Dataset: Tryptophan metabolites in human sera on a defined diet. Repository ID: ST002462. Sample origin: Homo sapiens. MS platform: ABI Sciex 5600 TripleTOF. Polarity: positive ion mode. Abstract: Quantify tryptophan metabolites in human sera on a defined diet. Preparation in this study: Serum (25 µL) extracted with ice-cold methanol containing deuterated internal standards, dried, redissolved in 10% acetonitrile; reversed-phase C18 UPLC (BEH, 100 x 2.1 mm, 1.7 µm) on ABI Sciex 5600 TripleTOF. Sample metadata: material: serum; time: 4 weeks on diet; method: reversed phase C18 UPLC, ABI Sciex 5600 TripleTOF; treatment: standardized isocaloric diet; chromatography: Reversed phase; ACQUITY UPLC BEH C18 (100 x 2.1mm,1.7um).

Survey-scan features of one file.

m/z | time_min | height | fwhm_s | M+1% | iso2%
433.326 | 11.39 | 4.0e2 | 23 | - | -
290.301 | 11.39 | 4.0e2 | 18 | - | -
292.258 | 11.39 | 3.8e2 | 21 | - | -
266.201 | 11.39 | 3.4e2 | 9 | - | -
194.135 | 11.39 | 3.2e2 | 18 | - | -
352.352 | 11.39 | 3.2e2 | 16 | - | -
270.203 | 11.39 | 3.1e2 | 11 | - | -
227.153 | 11.39 | 3.0e2 | 25 | - | -
364.251 | 11.39 | 3.0e2 | 16 | - | -
287.218 | 11.39 | 2.9e2 | 23 | - | -
395.373 | 11.39 | 2.8e2 | 25 | - | -
139.125 | 11.39 | 2.7e2 | 16 | - | -
411.337 | 11.39 | 2.5e2 | 11 | - | -
253.204 | 11.39 | 2.3e2 | 11 | - | -
121.111 | 11.39 | 2.3e2 | 16 | - | -
165.104 | 11.39 | 2.2e2 | 21 | - | -
330.235 | 11.39 | 2.1e2 | 16 | - | -
372.143 | 11.39 | 2.1e2 | 76 | - | -
280.265 | 11.39 | 2.1e2 | 16 | - | -
270.306 | 11.39 | 1.9e2 | 14 | - | -
234.115 | 11.39 | 1.7e2 | 34 | - | -
227.188 | 11.39 | 1.6e2 | 16 | - | -
281.167 | 11.39 | 1.6e2 | 16 | - | -
111.088 | 11.39 | 1.6e2 | 16 | - | -
373.137 | 11.39 | 1.5e2 | 41 | - | -
258.124 | 11.39 | 1.5e2 | 23 | - | -
371.242 | 11.39 | 1.3e2 | 18 | - | -
359.239 | 11.39 | 1.2e2 | 25 | - | -
149.107 | 11.39 | 1.1e2 | 37 | - | -
147.128 | 11.39 | 9.4e1 | 16 | - | -
348.252 | 11.42 | 6.2e2 | 18 | - | -
387.286 | 11.42 | 1.7e2 | 16 | - | -
465.495 | 11.46 | 1.7e2 | 23 | - | -
338.295 | 11.46 | 1.5e2 | 16 | - | -
409.230 | 11.46 | 1.4e2 | 16 | - | -
428.372 | 11.46 | 1.2e2 | 14 | - | -
425.264 | 11.46 | 1.1e2 | 28 | - | -
314.186 | 11.46 | 6.5e1 | 16 | - | -
312.182 | 11.50 | 4.6e2 | 7 | - | -
279.263 | 11.50 | 3.4e2 | 14 | - | -
271.180 | 11.50 | 1.3e2 | 14 | - | -
363.216 | 11.50 | 7.9e1 | 21 | - | -
427.281 | 11.54 | 5.5e2 | 12 | - | -
281.202 | 11.54 | 2.6e2 | 21 | - | -
387.279 | 11.54 | 1.8e2 | 14 | - | -
436.302 | 11.54 | 1.6e2 | 32 | - | -
439.278 | 11.54 | 1.0e2 | 21 | - | -
225.280 | 11.54 | 8.6e1 | 32 | - | -
403.137 | 11.54 | 8.2e1 | 25 | - | -
473.328 | 11.58 | 4.3e2 | 14 | - | -
419.275 | 11.58 | 3.8e2 | 9 | - | -
477.357 | 11.58 | 3.6e2 | 21 | - | -
409.195 | 11.58 | 2.2e2 | 9 | - | -
353.228 | 11.58 | 2.1e2 | 23 | - | -
472.192 | 11.58 | 2.0e2 | 23 | - | -
381.232 | 11.58 | 1.7e2 | 23 | - | -
261.247 | 11.58 | 1.6e2 | 16 | - | -
463.243 | 11.58 | 1.4e2 | 9 | - | -
339.303 | 11.58 | 1.3e2 | 21 | - | -
395.379 | 11.58 | 1.1e2 | 23 | - | -
265.169 | 11.58 | 5.2e1 | 9 | - | -
413.354 | 11.62 | 2.1e2 | 14 | - | -
427.208 | 11.62 | 2.0e2 | 11 | - | -
434.330 | 11.62 | 1.5e2 | 12 | - | -
383.209 | 11.62 | 1.5e2 | 16 | - | -
467.204 | 11.62 | 1.3e2 | 9 | - | -
381.325 | 11.62 | 9.4e1 | 14 | - | -
453.261 | 11.65 | 2.5e2 | 21 | - | -
489.358 | 11.65 | 2.1e2 | 11 | - | -
361.260 | 11.65 | 1.5e2 | 18 | - | -
383.287 | 11.65 | 1.4e2 | 18 | - | -
325.198 | 11.65 | 8.2e1 | 37 | - | -
175.165 | 11.69 | 7.4e2 | 9 | - | -
153.141 | 11.69 | 3.4e2 | 11 | - | -
266.179 | 11.69 | 2.1e2 | 11 | - | -
351.221 | 11.69 | 1.9e2 | 16 | - | -
135.128 | 11.69 | 1.7e2 | 32 | - | -
455.314 | 11.69 | 1.5e2 | 21 | - | -
273.283 | 11.69 | 1.0e2 | 14 | - | -
327.113 | 11.69 | 8.1e1 | 25 | - | -
203.073 | 11.69 | 7.9e1 | 18 | - | -
208.967 | 11.69 | 5.3e1 | 16 | - | -
410.275 | 11.73 | 8.1e2 | 9 | - | -
211.155 | 11.73 | 2.9e2 | 9 | - | -
266.200 | 11.73 | 2.6e2 | 23 | - | -
409.264 | 11.73 | 1.7e2 | 39 | - | -
241.204 | 11.73 | 1.3e2 | 18 | - | -
288.186 | 11.73 | 1.3e2 | 16 | - | -
351.343 | 11.73 | 1.2e2 | 48 | - | -
244.215 | 11.73 | 1.1e2 | 11 | - | -
371.224 | 11.77 | 6.3e2 | 16 | 30 | -
235.193 | 11.77 | 4.7e2 | 21 | - | -
332.315 | 11.77 | 4.2e2 | 14 | - | -
335.220 | 11.77 | 3.6e2 | 9 | - | -
358.258 | 11.77 | 2.2e2 | 16 | - | -
313.232 | 11.77 | 1.6e2 | 11 | - | -
207.158 | 11.77 | 1.6e2 | 71 | - | -
499.312 | 11.77 | 1.4e2 | 16 | - | -
393.263 | 11.77 | 1.3e2 | 14 | - | -
345.250 | 11.77 | 1.2e2 | 18 | - | -
278.277 | 11.81 | 7.8e2 | 9 | - | -
194.134 | 11.81 | 6.1e2 | 11 | - | -
279.263 | 11.81 | 5.8e2 | 11 | - | -
329.232 | 11.81 | 4.1e2 | 28 | - | -
370.234 | 11.81 | 2.6e2 | 32 | - | -
188.073 | 11.81 | 1.9e2 | 21 | - | -
209.137 | 11.81 | 1.1e2 | 11 | - | -
119.096 | 11.81 | 9.0e1 | 55 | - | -
330.300 | 11.85 | 8.3e2 | 9 | - | -
285.096 | 11.85 | 7.7e2 | 7 | - | -
499.306 | 11.85 | 7.6e2 | 14 | - | -
295.182 | 11.85 | 5.4e2 | 11 | - | -
224.094 | 11.85 | 3.4e2 | 11 | - | -
195.089 | 11.85 | 2.8e2 | 7 | - | -
423.241 | 11.85 | 2.3e2 | 11 | - | -
141.971 | 11.85 | 1.6e2 | 18 | - | -
315.171 | 11.85 | 8.3e1 | 18 | - | -
253.206 | 11.88 | 4.8e2 | 12 | - | -
187.078 | 11.88 | 1.7e2 | 34 | - | -
381.355 | 11.88 | 1.6e2 | 21 | - | -
200.185 | 11.88 | 1.3e2 | 30 | - | -
137.108 | 11.88 | 1.2e2 | 51 | - | -
239.262 | 11.88 | 1.2e2 | 34 | - | -
169.138 | 11.88 | 1.1e2 | 21 | - | -
127.050 | 11.88 | 9.5e1 | 23 | - | -
94.072 | 11.88 | 9.0e1 | 23 | - | -
384.249 | 11.92 | 6.0e2 | 23 | - | -
415.350 | 11.92 | 4.3e2 | 11 | - | -
139.123 | 11.92 | 4.2e2 | 9 | - | -
223.085 | 11.92 | 3.2e2 | 9 | - | -
56.053 | 11.92 | 3.0e2 | 18 | - | -
55.012 | 11.92 | 2.7e2 | 30 | - | -
61.043 | 11.92 | 2.6e2 | 30 | - | -
243.183 | 11.92 | 1.6e2 | 21 | - | -
331.241 | 11.92 | 1.4e2 | 18 | - | -
128.962 | 11.92 | 1.2e2 | 18 | - | -
352.351 | 11.92 | 1.2e2 | 28 | - | -
356.326 | 11.92 | 1.0e2 | 14 | - | -
307.224 | 11.92 | 1.0e2 | 34 | - | -
97.974 | 11.92 | 8.6e1 | 32 | - | -
229.166 | 11.96 | 8.4e2 | 9 | - | -
348.252 | 11.96 | 5.2e2 | 25 | - | -
217.127 | 11.96 | 4.3e2 | 16 | - | -
124.975 | 11.96 | 3.8e2 | 44 | - | -
126.972 | 11.96 | 3.5e2 | 9 | - | -
193.140 | 11.96 | 3.5e2 | 23 | - | -
121.110 | 11.96 | 3.2e2 | 18 | - | -
328.286 | 11.96 | 3.2e2 | 16 | - | -
167.121 | 11.96 | 3.2e2 | 12 | - | -
381.231 | 11.96 | 3.2e2 | 11 | - | -
223.191 | 11.96 | 3.1e2 | 16 | - | -
364.250 | 11.96 | 3.1e2 | 23 | - | -
173.095 | 11.96 | 3.0e2 | 16 | - | -
365.233 | 11.96 | 2.7e2 | 48 | - | -
433.305 | 11.96 | 2.6e2 | 16 | - | -
118.096 | 11.96 | 2.4e2 | 44 | - | -
222.207 | 11.96 | 2.4e2 | 14 | - | -
243.237 | 11.96 | 2.3e2 | 16 | - | -
197.173 | 11.96 | 2.3e2 | 18 | - | -
187.166 | 11.96 | 2.2e2 | 9 | - | -
477.340 | 11.96 | 2.1e2 | 23 | - | -
219.159 | 11.96 | 2.0e2 | 25 | - | -
157.139 | 11.96 | 1.9e2 | 11 | - | -
179.159 | 11.96 | 1.8e2 | 16 | - | -
373.139 | 11.96 | 1.7e2 | 44 | - | -
367.214 | 11.96 | 1.7e2 | 41 | - | -
363.218 | 11.96 | 1.5e2 | 23 | - | -
115.085 | 11.96 | 1.5e2 | 23 | - | -
167.087 | 11.96 | 1.4e2 | 21 | - | -
149.108 | 11.96 | 1.3e2 | 21 | - | -
195.931 | 11.96 | 1.2e2 | 44 | - | -
114.981 | 11.96 | 1.2e2 | 16 | - | -
81.076 | 11.96 | 1.1e2 | 18 | - | -
240.221 | 12.00 | 7.8e2 | 7 | - | -
277.171 | 12.00 | 6.9e2 | 18 | - | -
353.286 | 12.00 | 5.6e2 | 39 | - | -
369.226 | 12.00 | 2.4e2 | 28 | - | -
409.231 | 12.00 | 2.1e2 | 23 | - | -
333.256 | 12.00 | 1.5e2 | 16 | - | -
95.092 | 12.00 | 1.4e2 | 76 | - | -
477.370 | 12.00 | 1.4e2 | 14 | - | -
84.003 | 12.00 | 1.4e2 | 67 | - | -
223.152 | 12.00 | 9.7e1 | 18 | - | -
61.011 | 12.00 | 7.2e1 | 23 | - | -
74.065 | 12.00 | 6.5e1 | 23 | - | -
291.236 | 12.04 | 7.8e2 | 18 | - | -
278.277 | 12.04 | 7.7e2 | 9 | - | -
478.351 | 12.04 | 5.0e2 | 11 | - | -
300.176 | 12.04 | 4.0e2 | 11 | - | -
225.171 | 12.04 | 3.3e2 | 9 | - | -
450.318 | 12.04 | 2.5e2 | 7 | - | -
343.324 | 12.04 | 1.2e2 | 16 | - | -
293.167 | 12.04 | 1.1e2 | 34 | - | -
338.230 | 12.08 | 5.1e2 | 11 | - | -
381.266 | 12.08 | 4.5e2 | 16 | - | -
247.155 | 12.08 | 1.8e2 | 28 | - | -
153.104 | 12.08 | 9.6e1 | 23 | - | -
90.514 | 12.08 | 8.3e1 | 21 | - | -
295.274 | 12.15 | 8.3e2 | 16 | - | -
325.199 | 12.15 | 7.6e2 | 14 | - | -
261.173 | 12.15 | 7.1e2 | 14 | - | -
313.290 | 12.15 | 6.7e2 | 16 | - | -
279.187 | 12.15 | 5.3e2 | 25 | - | -
423.284 | 12.15 | 3.5e2 | 12 | - | -
365.319 | 12.15 | 3.3e2 | 32 | - | -
114.100 | 12.15 | 2.5e2 | 28 | - | -
459.311 | 12.15 | 2.4e2 | 18 | - | -
100.964 | 12.15 | 1.7e2 | 51 | - | -
319.224 | 12.15 | 1.6e2 | 21 | - | -
321.203 | 12.15 | 1.5e2 | 46 | - | -
249.137 | 12.15 | 1.2e2 | 37 | - | -
293.263 | 12.15 | 1.1e2 | 23 | - | -
99.976 | 12.15 | 9.5e1 | 55 | - | -
415.316 | 12.19 | 6.2e2 | 12 | - | -
195.120 | 12.19 | 4.6e2 | 12 | - | -
313.179 | 12.19 | 4.2e2 | 11 | - | -
381.322 | 12.19 | 4.1e2 | 18 | - | -
367.246 | 12.19 | 4.1e2 | 28 | - | -
275.188 | 12.19 | 3.7e2 | 18 | - | -
354.290 | 12.19 | 3.5e2 | 21 | - | -
323.182 | 12.19 | 3.4e2 | 23 | - | -
128.965 | 12.19 | 2.9e2 | 9 | - | -
143.971 | 12.19 | 2.5e2 | 30 | - | -
237.206 | 12.19 | 2.4e2 | 9 | - | -
107.093 | 12.19 | 2.3e2 | 32 | - | -
140.081 | 12.19 | 2.2e2 | 37 | - | -
241.205 | 12.19 | 2.2e2 | 16 | - | -
84.965 | 12.19 | 2.0e2 | 16 | - | -
377.233 | 12.19 | 1.8e2 | 28 | - | -
327.113 | 12.19 | 1.7e2 | 14 | - | -
239.263 | 12.19 | 1.5e2 | 16 | - | -
123.108 | 12.19 | 1.3e2 | 16 | - | -
123.091 | 12.19 | 1.2e2 | 37 | - | -
281.203 | 12.23 | 7.6e2 | 14 | - | -
149.037 | 12.23 | 6.0e2 | 12 | - | -
191.125 | 12.23 | 4.6e2 | 12 | - | -
351.296 | 12.23 | 4.4e2 | 14 | - | -
177.072 | 12.23 | 4.0e2 | 9 | - | -
383.337 | 12.23 | 2.4e2 | 85 | - | -
395.248 | 12.23 | 2.3e2 | 25 | - | -
393.343 | 12.23 | 1.3e2 | 28 | - | -
284.222 | 12.23 | 1.3e2 | 18 | - | -
447.343 | 12.27 | 7.7e2 | 16 | - | -
401.321 | 12.27 | 7.6e2 | 9 | - | -
297.199 | 12.27 | 5.1e2 | 18 | - | -
374.314 | 12.27 | 4.7e2 | 9 | - | -
301.234 | 12.27 | 3.5e2 | 18 | - | -
333.260 | 12.27 | 2.7e2 | 18 | - | -
275.209 | 12.27 | 2.5e2 | 9 | - | -
427.280 | 12.27 | 2.5e2 | 18 | - | -
249.173 | 12.27 | 1.6e2 | 25 | - | -
263.190 | 12.27 | 1.5e2 | 28 | - | -
396.317 | 12.27 | 1.4e2 | 48 | - | -
209.174 | 12.27 | 1.3e2 | 14 | - | -
233.177 | 12.27 | 1.1e2 | 32 | - | -
383.287 | 12.27 | 1.1e2 | 18 | - | -
403.310 | 12.31 | 7.2e2 | 18 | - | -
491.374 | 12.31 | 4.0e2 | 25 | - | -
349.234 | 12.31 | 3.7e2 | 37 | - | -
327.248 | 12.31 | 3.1e2 | 11 | - | -
418.300 | 12.31 | 2.7e2 | 16 | - | -
435.368 | 12.31 | 2.2e2 | 11 | - | -
467.274 | 12.31 | 2.0e2 | 23 | - | -
469.329 | 12.31 | 2.0e2 | 21 | - | -
276.260 | 12.31 | 1.8e2 | 44 | - | -
307.220 | 12.31 | 1.8e2 | 18 | - | -
486.420 | 12.31 | 1.8e2 | 14 | - | -
398.356 | 12.31 | 1.6e2 | 12 | - | -
336.164 | 12.31 | 1.4e2 | 44 | - | -
375.279 | 12.34 | 4.5e2 | 9 | - | -
385.267 | 12.34 | 4.4e2 | 12 | - | -
319.226 | 12.34 | 2.3e2 | 9 | - | -
395.213 | 12.34 | 1.6e2 | 25 | - | -
373.225 | 12.34 | 1.6e2 | 30 | - | -
194.136 | 12.34 | 1.3e2 | 30 | - | -
261.247 | 12.34 | 1.2e2 | 16 | - | -
316.252 | 12.34 | 9.5e1 | 11 | - | -
437.264 | 12.38 | 2.7e2 | 28 | - | -
448.346 | 12.38 | 2.1e2 | 16 | - | -
395.368 | 12.38 | 1.8e2 | 16 | - | -
266.206 | 12.38 | 1.2e2 | 32 | - | -
197.173 | 12.38 | 1.1e2 | 28 | - | -
171.118 | 12.42 | 6.4e2 | 9 | - | -
213.169 | 12.42 | 5.9e2 | 9 | - | -
255.238 | 12.42 | 5.7e2 | 28 | - | -
366.266 | 12.42 | 4.8e2 | 21 | - | -
215.149 | 12.42 | 3.9e2 | 9 | - | -
266.238 | 12.42 | 3.9e2 | 11 | - | -
211.153 | 12.42 | 3.3e2 | 7 | - | -
284.252 | 12.42 | 3.1e2 | 11 | - | -
484.351 | 12.42 | 2.4e2 | 18 | - | -
179.123 | 12.42 | 1.6e2 | 25 | - | -
401.263 | 12.42 | 1.5e2 | 14 | - | -
290.241 | 12.42 | 1.4e2 | 28 | - | -
419.249 | 12.42 | 1.1e2 | 25 | - | -
357.268 | 12.46 | 7.7e2 | 16 | - | -
409.312 | 12.46 | 6.4e2 | 14 | - | -
237.173 | 12.46 | 4.6e2 | 9 | - | -
337.235 | 12.46 | 3.2e2 | 9 | - | -
219.159 | 12.46 | 1.6e2 | 30 | - | -
153.105 | 12.46 | 1.1e2 | 28 | - | -
164.159 | 12.46 | 8.2e1 | 23 | - | -
282.309 | 12.50 | 3.0e2 | 11 | - | -
207.194 | 12.50 | 2.9e2 | 16 | - | -
189.182 | 12.50 | 2.6e2 | 14 | - | -
226.205 | 12.50 | 2.0e2 | 37 | - | -
368.223 | 12.50 | 1.4e2 | 21 | - | -
361.241 | 12.50 | 8.8e1 | 14 | - | -
411.282 | 12.54 | 7.7e2 | 7 | - | -
464.335 | 12.54 | 5.7e2 | 12 | - | -
497.328 | 12.54 | 4.5e2 | 11 | - | -
241.204 | 12.57 | 8.2e2 | 9 | - | -
153.141 | 12.57 | 5.2e2 | 14 | - | -
80.055 | 12.57 | 4.0e2 | 16 | - | -
135.129 | 12.57 | 3.8e2 | 14 | - | -
293.205 | 12.57 | 2.3e2 | 37 | - | -
123.127 | 12.57 | 1.9e2 | 12 | - | -
53.847 | 12.57 | 7.3e1 | 11 | - | -
219.196 | 12.61 | 6.7e2 | 16 | - | -
201.184 | 12.61 | 5.0e2 | 12 | - | -
237.209 | 12.61 | 4.9e2 | 9 | - | -
343.322 | 12.61 | 4.4e2 | 51 | - | -
303.254 | 12.61 | 3.8e2 | 14 | - | -
98.969 | 12.61 | 3.6e2 | 14 | - | -
223.191 | 12.61 | 3.4e2 | 16 | - | -
161.147 | 12.61 | 2.5e2 | 25 | - | -
269.276 | 12.61 | 2.4e2 | 23 | - | -
147.129 | 12.61 | 2.4e2 | 34 | - | -
255.185 | 12.61 | 2.4e2 | 39 | - | -
199.115 | 12.61 | 2.3e2 | 16 | - | -
267.150 | 12.61 | 1.9e2 | 30 | - | -
133.113 | 12.61 | 1.8e2 | 18 | - | -
213.133 | 12.61 | 1.7e2 | 55 | - | -
167.122 | 12.61 | 1.7e2 | 9 | - | -
169.138 | 12.61 | 1.6e2 | 28 | - | -
163.125 | 12.61 | 1.6e2 | 21 | - | -
240.222 | 12.61 | 1.5e2 | 18 | - | -
143.972 | 12.61 | 1.3e2 | 16 | - | -
187.166 | 12.61 | 1.2e2 | 16 | - | -
170.134 | 12.61 | 9.4e1 | 23 | - | -
381.266 | 12.65 | 6.9e2 | 14 | 26 | -
209.174 | 12.65 | 3.0e2 | 14 | - | -
136.124 | 12.65 | 2.0e2 | 57 | - | -
481.293 | 12.65 | 1.9e2 | 11 | - | -
167.086 | 12.65 | 1.1e2 | 28 | - | -
90.513 | 12.65 | 1.0e2 | 18 | - | -
249.210 | 12.69 | 4.9e2 | 11 | - | -
130.061 | 12.69 | 2.1e2 | 39 | - | -
69.998 | 12.69 | 1.6e2 | 28 | - | -
399.374 | 12.73 | 7.5e2 | 9 | - | -
253.165 | 12.73 | 4.4e2 | 9 | - | -
269.167 | 12.73 | 3.3e2 | 23 | - | -
331.226 | 12.73 | 2.2e2 | 16 | - | -
194.137 | 12.73 | 1.5e2 | 21 | - | -
461.327 | 12.77 | 8.3e2 | 16 | - | -
435.327 | 12.77 | 2.2e2 | 11 | - | -
451.281 | 12.80 | 3.2e2 | 11 | - | -
265.206 | 12.80 | 2.9e2 | 11 | - | -
337.235 | 12.80 | 2.7e2 | 32 | - | -
306.312 | 12.80 | 2.5e2 | 16 | - | -
393.264 | 12.80 | 2.1e2 | 30 | - | -
480.364 | 12.80 | 2.0e2 | 23 | - | -
297.238 | 12.80 | 1.9e2 | 21 | - | -
335.218 | 12.80 | 1.3e2 | 25 | - | -
471.349 | 12.84 | 7.9e2 | 11 | - | -
313.173 | 12.84 | 3.3e2 | 34 | - | -
214.201 | 12.84 | 3.0e2 | 23 | - | -
374.269 | 12.84 | 3.0e2 | 9 | - | -
280.264 | 12.84 | 1.7e2 | 28 | - | -
372.141 | 12.84 | 1.4e2 | 21 | - | -
385.381 | 12.84 | 1.4e2 | 23 | - | -
323.179 | 12.84 | 1.2e2 | 21 | - | -
280.293 | 12.88 | 7.2e2 | 25 | - | -
439.376 | 12.88 | 5.4e2 | 12 | - | -
293.260 | 12.88 | 4.8e2 | 23 | - | -
409.265 | 12.88 | 4.7e2 | 18 | - | -
483.407 | 12.88 | 3.8e2 | 12 | - | -
462.330 | 12.88 | 3.4e2 | 25 | - | -
456.403 | 12.88 | 3.4e2 | 9 | - | -
263.265 | 12.88 | 2.2e2 | 32 | - | -
235.229 | 12.88 | 2.0e2 | 23 | - | -
356.332 | 12.88 | 1.9e2 | 55 | - | -
263.190 | 12.88 | 1.8e2 | 30 | - | -
495.313 | 12.92 | 6.6e2 | 12 | - | -
455.315 | 12.92 | 4.8e2 | 12 | - | -
473.328 | 12.92 | 3.0e2 | 16 | - | -
293.203 | 12.92 | 2.7e2 | 16 | - | -
370.297 | 12.92 | 1.9e2 | 9 | - | -
343.824 | 12.92 | 1.7e2 | 37 | - | -
431.362 | 12.92 | 1.5e2 | 18 | - | -
330.238 | 12.92 | 1.5e2 | 14 | - | -
366.266 | 12.96 | 7.8e2 | 21 | 23 | -
380.317 | 12.96 | 4.0e2 | 16 | - | -
269.203 | 12.96 | 3.4e2 | 11 | - | -
497.398 | 12.96 | 3.1e2 | 21 | - | -
353.279 | 12.96 | 3.1e2 | 30 | - | -
419.362 | 12.96 | 2.9e2 | 32 | - | -
359.364 | 12.96 | 2.8e2 | 32 | - | -
447.357 | 12.96 | 2.8e2 | 16 | - | -
333.246 | 12.96 | 2.2e2 | 30 | - | -
